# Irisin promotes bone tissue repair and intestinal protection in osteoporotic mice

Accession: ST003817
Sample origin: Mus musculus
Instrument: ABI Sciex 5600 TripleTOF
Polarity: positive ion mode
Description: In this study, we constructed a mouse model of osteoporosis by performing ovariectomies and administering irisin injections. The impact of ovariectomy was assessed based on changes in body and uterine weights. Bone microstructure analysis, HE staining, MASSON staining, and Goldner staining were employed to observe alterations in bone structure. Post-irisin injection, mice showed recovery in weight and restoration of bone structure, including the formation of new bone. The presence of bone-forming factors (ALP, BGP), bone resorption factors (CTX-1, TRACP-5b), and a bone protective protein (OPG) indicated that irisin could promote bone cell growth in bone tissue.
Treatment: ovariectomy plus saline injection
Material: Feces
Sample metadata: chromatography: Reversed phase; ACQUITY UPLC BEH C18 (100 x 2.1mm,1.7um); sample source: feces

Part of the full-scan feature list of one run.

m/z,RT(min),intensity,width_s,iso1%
420.2630,3.64,1.1e6,4,-
411.1916,3.66,3.8e6,5,24
237.1485,3.66,1.9e6,16,-
379.2955,3.66,1.8e6,5,-
141.0546,3.66,1.6e6,5,-
226.1589,3.66,1.2e6,10,-
191.1066,3.66,1.2e6,11,-
350.2535,3.67,9.8e6,9,20
254.1539,3.67,2.1e6,4,-
165.0910,3.67,2.0e6,10,-
257.1284,3.67,1.1e6,7,-
304.2272,3.67,1.0e6,15,-
260.1495,3.67,9.8e5,13,-
441.3331,3.68,4.0e6,14,23
432.3323,3.68,3.7e6,4,-
298.1805,3.68,3.4e6,4,26
238.1626,3.68,2.2e6,4,-
183.1016,3.68,1.7e6,6,-
283.1905,3.68,1.3e6,10,-
319.2116,3.68,1.2e6,4,-
442.2779,3.68,1.0e6,6,-
144.0808,3.69,9.6e6,6,10
261.1121,3.69,1.8e6,5,-
484.2842,3.69,1.1e6,4,-
299.1602,3.69,1.1e6,10,-
472.2446,3.70,4.0e6,5,29
352.2482,3.70,4.0e6,6,-
315.1228,3.70,3.5e6,5,23
218.1905,3.70,2.8e6,8,-
461.2993,3.71,2.2e6,11,32
349.2380,3.71,1.9e6,6,-
183.0780,3.73,9.9e6,5,-
416.3373,3.73,3.7e6,7,-
98.9845,3.73,1.3e6,8,-
377.2072,3.73,1.3e6,8,-
155.0468,3.73,1.1e6,6,-
308.2220,3.74,7.3e6,4,18
480.2781,3.74,3.4e6,10,26
267.1383,3.74,2.0e6,4,-
498.2892,3.74,1.9e6,4,-
347.2223,3.74,1.5e6,8,-
448.2930,3.74,1.0e6,7,-
327.2167,3.75,5.1e6,9,19
310.2376,3.75,3.4e6,9,-
391.2955,3.75,2.1e6,19,-
432.2963,3.75,2.0e6,11,-
202.1437,3.75,1.5e6,9,-
543.3644,3.76,2.9e6,6,31
498.3253,3.76,2.6e6,13,34
303.1706,3.76,2.5e6,8,21
296.1647,3.76,2.2e6,4,-
271.1078,3.76,1.4e6,5,-
305.2321,3.76,1.2e6,7,-
255.0652,3.77,7.5e6,4,14
397.3065,3.77,5.9e6,5,25
261.1600,3.77,3.4e6,6,-
436.2696,3.77,3.4e6,13,27
312.1345,3.77,1.9e6,4,-
239.1280,3.77,1.3e6,6,-
446.2770,3.77,1.1e6,8,-
383.1272,3.79,2.5e6,4,-
458.3481,3.79,1.3e6,4,-
138.0913,3.79,1.1e6,7,-
262.1076,3.80,4.4e6,5,14
216.1020,3.80,1.3e6,5,-
222.1126,3.80,1.2e6,12,-
359.1809,3.80,1.2e6,7,-
391.1393,3.80,1.0e6,4,-
379.2119,3.80,1.0e6,7,-
241.1435,3.81,7.2e6,7,15
407.2906,3.81,4.8e6,4,24
342.1549,3.81,2.1e6,7,-
223.1329,3.81,2.0e6,9,-
157.1224,3.82,7.7e6,5,10
139.1117,3.82,6.8e6,9,10
292.2271,3.82,3.4e6,5,-
257.0809,3.82,1.4e6,6,-
563.3904,3.82,1.2e6,12,-
514.2825,3.82,1.0e6,5,-
399.3222,3.83,2.5e6,9,26
152.0165,3.83,1.5e6,6,-
298.0737,3.83,1.4e6,6,-
162.0675,3.83,1.3e6,6,-
320.2431,3.83,1.2e6,7,-
375.3217,3.83,9.9e5,4,-
185.1173,3.85,5.6e6,6,10
225.0151,3.85,3.4e6,6,-
203.1278,3.85,2.7e6,6,-
306.2428,3.86,2.8e6,9,-
285.0757,3.86,2.7e6,4,-
319.2382,3.86,1.3e6,4,-
341.1962,3.86,1.1e6,10,-
409.3064,3.87,2.3e6,9,25
232.0968,3.87,1.9e6,5,-
298.1284,3.87,1.9e6,4,-
361.2377,3.87,1.8e6,7,-
453.3331,3.87,1.4e6,8,-
919.3400,3.87,1.4e6,4,-
305.1861,3.87,1.3e6,5,-
295.2381,3.87,1.1e6,5,-
442.3166,3.87,1.1e6,5,-
205.5491,3.88,3.3e6,5,20
331.1178,3.88,3.3e6,4,20
271.0965,3.88,2.2e6,4,-
253.0859,3.88,2.1e6,4,-
385.0367,3.88,2.0e6,5,-
327.1917,3.88,1.3e6,6,-
325.1757,3.88,1.1e6,7,-
436.2913,3.88,1.1e6,13,-
235.2168,3.88,1.0e6,12,-
257.1748,3.90,3.6e6,8,17
239.1642,3.90,2.6e6,14,-
539.3326,3.90,2.1e6,6,28
442.2912,3.90,1.7e6,7,-
347.1491,3.90,1.5e6,4,-
501.3183,3.90,1.4e6,9,-
454.3280,3.90,1.3e6,6,-
375.2278,3.91,6.1e6,4,23
424.2793,3.91,1.4e6,25,-
157.0607,3.91,1.2e6,4,-
236.1281,3.91,1.1e6,6,-
417.2748,3.92,2.5e6,6,-
312.2533,3.92,1.2e6,12,-
401.3376,3.94,9.1e6,4,22
393.2750,3.94,8.0e6,5,23
219.1744,3.94,7.4e6,17,15
344.1705,3.94,2.6e6,9,18
227.0914,3.94,1.5e6,7,-
553.2826,3.94,1.3e6,4,-
277.1700,3.94,1.2e6,5,-
494.3107,3.95,3.8e6,8,30
423.2738,3.95,3.1e6,28,-
247.1330,3.95,2.1e6,6,-
193.0859,3.95,1.8e6,7,-
333.1335,3.95,1.3e6,5,-
283.1541,3.95,1.2e6,6,-
451.2804,3.95,1.1e6,30,-
469.2918,3.97,1.5e6,13,-
417.3326,3.99,4.1e6,4,20
287.1964,3.99,2.8e6,7,-
375.2532,3.99,2.1e6,6,-
419.2905,4.00,6.8e6,12,27
384.2855,4.00,4.2e6,11,-
278.2117,4.00,1.8e6,5,-
430.2258,4.00,1.5e6,15,-
448.3050,4.01,4.2e6,4,27
196.1332,4.01,3.9e6,6,-
136.0757,4.01,3.4e6,9,-
416.2550,4.01,1.7e6,3,-
517.3280,4.01,1.5e6,8,36
345.2175,4.01,1.5e6,4,-
334.2586,4.01,1.2e6,6,-
190.0862,4.02,4.4e6,6,13
215.1278,4.02,2.5e6,10,-
425.3020,4.02,1.7e6,11,-
309.0869,4.02,1.6e6,4,-
255.1202,4.02,9.7e5,10,-
130.0651,4.04,2.1e6,6,-
320.2584,4.04,1.9e6,11,-
341.2476,4.05,3.0e6,12,-
341.2689,4.05,1.3e6,10,-
432.2417,4.06,4.8e6,19,25
557.3435,4.07,4.4e6,7,35
254.1903,4.07,4.3e6,5,23
242.2113,4.07,2.0e6,4,-
260.0374,4.07,1.0e6,4,-
327.2319,4.08,8.8e6,10,25
216.1593,4.08,6.8e6,8,10
271.6487,4.08,1.9e6,5,50
391.2479,4.08,1.1e6,5,-
269.2112,4.08,1.0e6,12,-
299.2370,4.08,1.0e6,10,-
606.3744,4.08,9.8e5,4,-
195.1380,4.09,9.3e6,12,12
202.2164,4.09,7.2e6,4,11
135.1168,4.09,4.7e6,7,-
182.9852,4.09,4.3e6,56,-
227.1277,4.09,2.7e6,8,-
449.3262,4.09,2.6e6,8,31
480.3084,4.09,1.8e6,12,-
609.3281,4.09,1.7e6,9,39
216.1958,4.09,1.7e6,4,-
335.2691,4.09,1.3e6,7,-
141.9586,4.09,1.2e6,58,-
123.0406,4.09,1.1e6,147,-
269.1171,4.10,7.3e6,4,16
185.0808,4.10,3.2e6,8,-
253.1435,4.10,2.8e6,5,-
137.0596,4.10,1.8e6,99,-
465.2710,4.10,1.7e6,21,-
561.3741,4.10,1.5e6,4,-
287.1277,4.10,1.1e6,5,-
495.2887,4.10,1.0e6,8,-
290.2691,4.12,6.6e6,4,18
359.2584,4.13,8.0e6,10,25
425.2896,4.13,5.0e6,5,29
339.2531,4.13,1.8e6,41,-
464.2842,4.13,1.5e6,8,-
611.3444,4.13,1.3e6,8,-
523.3382,4.13,1.1e6,8,-
469.3520,4.13,1.0e6,5,-
276.1232,4.14,4.6e6,6,18
331.2478,4.14,4.3e6,9,19
94.0455,4.14,3.2e6,88,-
418.2586,4.14,2.7e6,6,29
589.3022,4.14,1.7e6,4,-
591.3178,4.14,1.6e6,4,-
230.1174,4.14,1.0e6,4,-
545.3800,4.15,3.8e6,6,32
196.0967,4.15,1.4e6,8,-
198.1487,4.15,1.2e6,10,-
334.2951,4.15,1.0e6,3,-
354.2509,4.15,1.0e6,25,-
333.2061,4.16,2.6e6,6,-
343.2271,4.16,2.3e6,6,28
240.1230,4.16,1.8e6,8,-
423.2858,4.16,1.7e6,6,-
320.2949,4.17,4.4e6,5,22
361.2376,4.17,3.9e6,8,23
480.2782,4.17,2.0e6,4,-
325.2162,4.17,1.8e6,5,-
251.1795,4.17,1.3e6,4,-
498.2885,4.18,3.0e6,5,29
301.2120,4.18,2.4e6,8,-
345.2176,4.18,2.2e6,4,-
516.2990,4.18,2.0e6,5,-
462.2674,4.18,1.1e6,4,-
287.1853,4.20,3.2e6,7,17
307.2630,4.20,2.5e6,5,-
511.3375,4.20,2.4e6,6,39
325.2739,4.20,2.4e6,5,-
401.1618,4.20,2.2e6,5,-
213.6116,4.20,1.4e6,5,-
399.3220,4.21,7.9e6,4,26
169.0859,4.21,5.8e6,6,-
369.2253,4.21,3.4e6,6,-
427.2668,4.21,2.7e6,7,-
269.1746,4.21,2.6e6,7,-
177.1274,4.21,2.0e6,14,-
422.3112,4.21,1.9e6,8,-
401.2801,4.21,1.7e6,10,43
369.2636,4.21,1.6e6,7,-
364.2695,4.21,1.2e6,6,-
222.1193,4.21,1.0e6,7,-
229.1434,4.22,1.1e7,9,13
199.1327,4.22,3.5e6,5,-
217.1434,4.22,3.2e6,5,-
153.1274,4.22,2.3e6,15,-
215.1641,4.22,1.6e6,7,-
251.1255,4.22,1.1e6,6,-
341.2074,4.22,1.0e6,6,-
397.3065,4.23,3.3e6,6,24
435.3217,4.23,3.2e6,5,27
207.0651,4.23,2.7e6,39,-
377.2683,4.23,2.3e6,6,-
312.1442,4.23,1.9e6,5,-
481.3637,4.23,1.6e6,6,-
274.2013,4.23,1.1e6,8,-
234.2216,4.24,5.6e6,5,17
420.2742,4.24,4.5e6,10,-
358.1857,4.24,2.5e6,8,-
375.3217,4.24,1.6e6,9,-
537.2881,4.24,1.4e6,5,-
427.3049,4.24,1.1e6,3,-
334.2377,4.25,2.8e6,4,-
271.0600,4.25,2.7e6,5,-
339.2320,4.27,8.2e6,4,28
375.2530,4.27,7.9e6,5,22
357.2425,4.27,6.1e6,5,24
317.1496,4.27,5.0e6,6,19
321.2213,4.27,3.1e6,4,-
314.2689,4.27,1.2e6,21,-
498.3245,4.28,3.9e6,5,31
209.0807,4.29,6.0e6,7,14
365.3163,4.29,2.1e6,4,-
412.3055,4.29,2.0e6,5,-
377.2348,4.29,1.4e6,11,-
359.1888,4.29,1.4e6,7,-
315.2529,4.30,9.5e6,4,23
154.9902,4.30,4.6e6,76,-
370.2585,4.30,4.2e6,8,-
182.1176,4.30,4.2e6,8,-
393.2635,4.30,3.3e6,5,20
355.2469,4.30,2.5e6,5,-
525.3535,4.30,2.0e6,8,34
387.1825,4.30,1.4e6,3,-
206.6220,4.30,1.3e6,3,-
110.5219,4.30,1.2e6,54,-
352.2481,4.30,1.2e6,8,-
318.2789,4.30,1.1e6,4,-
211.1327,4.31,6.0e6,12,13
382.1542,4.31,5.8e6,4,14
359.3265,4.31,4.2e6,4,24
143.1066,4.31,2.1e6,187,-
183.1379,4.31,1.3e6,10,-
111.0204,4.31,1.3e6,31,-
444.2845,4.31,1.1e6,3,-
361.2849,4.32,7.1e6,5,24
165.1273,4.32,4.2e6,8,11
244.1906,4.32,2.5e6,5,-
81.5211,4.32,2.4e6,76,-
226.1800,4.32,2.2e6,5,-
250.2164,4.32,2.0e6,5,-
407.3002,4.32,1.8e6,6,-
144.1382,4.33,9.7e5,6,-
102.0341,4.35,7.1e6,78,-
299.1278,4.35,5.0e6,4,18
89.5072,4.35,3.3e6,70,-
111.0393,4.35,3.2e6,57,-
416.2463,4.36,4.4e6,14,25
469.3308,4.36,2.0e6,40,36
342.2021,4.36,1.2e6,12,-
250.1120,4.37,9.3e6,5,9
313.2371,4.37,3.2e6,13,23
348.2743,4.37,2.6e6,6,-
543.3642,4.37,2.5e6,8,29
607.3124,4.37,2.2e6,11,47
167.0128,4.37,1.2e6,78,-
205.6142,4.37,1.1e6,4,-
177.0545,4.38,6.4e6,13,12
296.2299,4.38,2.5e6,18,-
539.3035,4.38,1.4e6,5,-
358.2222,4.38,1.2e6,8,-
425.2896,4.40,3.9e6,5,-
325.2006,4.40,2.8e6,20,-
267.1590,4.40,2.0e6,8,-
368.2905,4.40,1.8e6,8,-
609.3281,4.40,1.8e6,14,49
379.2115,4.40,1.3e6,7,-
291.2680,4.40,9.7e5,3,-
285.2058,4.41,4.9e6,5,25
323.2577,4.41,3.6e6,6,21
303.2165,4.41,1.9e6,5,-
305.2471,4.41,1.5e6,6,-
331.2268,4.41,1.4e6,10,-
547.3947,4.41,1.4e6,8,-
293.6501,4.43,4.0e6,27,45
231.1378,4.43,1.6e6,7,-
357.3105,4.43,1.4e6,4,-
234.1122,4.43,1.3e6,5,-
285.6640,4.44,6.8e6,28,-
487.3046,4.44,6.4e6,5,30
897.5375,4.44,4.3e6,4,47
163.0390,4.44,2.9e6,269,-
799.5711,4.44,2.2e6,7,44
414.2307,4.44,1.8e6,10,-
439.2685,4.44,1.7e6,5,-
414.3206,4.45,2.9e6,8,-
401.3368,4.45,2.0e6,3,-
403.2475,4.45,1.8e6,15,-
415.2335,4.45,1.7e6,8,-
465.3193,4.45,1.1e6,6,-
833.5758,4.45,9.9e5,7,-
256.1542,4.45,9.8e5,10,-
95.0858,4.46,4.2e6,11,-
397.3091,4.46,3.7e6,15,25
335.2210,4.46,2.1e6,18,-
244.0966,4.46,1.9e6,6,-
252.0685,4.46,1.2e6,4,-
334.2161,4.46,1.1e6,3,-
90.8418,4.47,3.0e6,3,-
233.1532,4.47,1.7e6,10,-
288.1802,4.47,1.3e6,8,-
336.2529,4.47,1.1e6,11,-
393.2902,4.48,1.0e7,6,-
313.2158,4.48,9.5e6,5,21
91.0546,4.48,7.2e6,14,-
275.2002,4.48,6.9e6,9,21
119.0855,4.48,5.8e6,14,-
147.1166,4.48,5.6e6,10,-
161.1322,4.48,5.6e6,10,-
319.2417,4.48,4.7e6,5,36
173.1323,4.48,4.4e6,10,-
121.1011,4.48,3.6e6,15,-
273.1846,4.48,3.1e6,7,-
207.1377,4.48,2.9e6,6,-
247.1689,4.48,2.7e6,7,-
426.3206,4.48,2.6e6,6,-
181.1220,4.48,2.5e6,10,-
129.0697,4.48,2.4e6,8,-
199.1478,4.48,2.4e6,10,-
157.1009,4.48,2.3e6,7,-
93.3175,4.48,2.2e6,9,-
213.1633,4.48,2.1e6,6,-
117.0698,4.48,2.1e6,12,-
414.2983,4.48,1.8e6,6,-
128.0620,4.48,1.6e6,10,-
309.2571,4.48,1.5e6,7,-
322.2734,4.48,1.4e6,5,-
241.1946,4.48,1.4e6,10,-
261.1846,4.48,1.4e6,14,-
115.0543,4.48,1.3e6,13,-
171.1166,4.48,1.3e6,12,-
432.2787,4.48,1.3e6,8,-
203.1428,4.48,1.3e6,15,-
83.0860,4.48,1.3e6,12,-
498.2883,4.48,1.2e6,6,-
259.1690,4.48,1.1e6,10,-
109.0649,4.48,9.8e5,54,-
844.5411,4.48,9.7e5,6,-
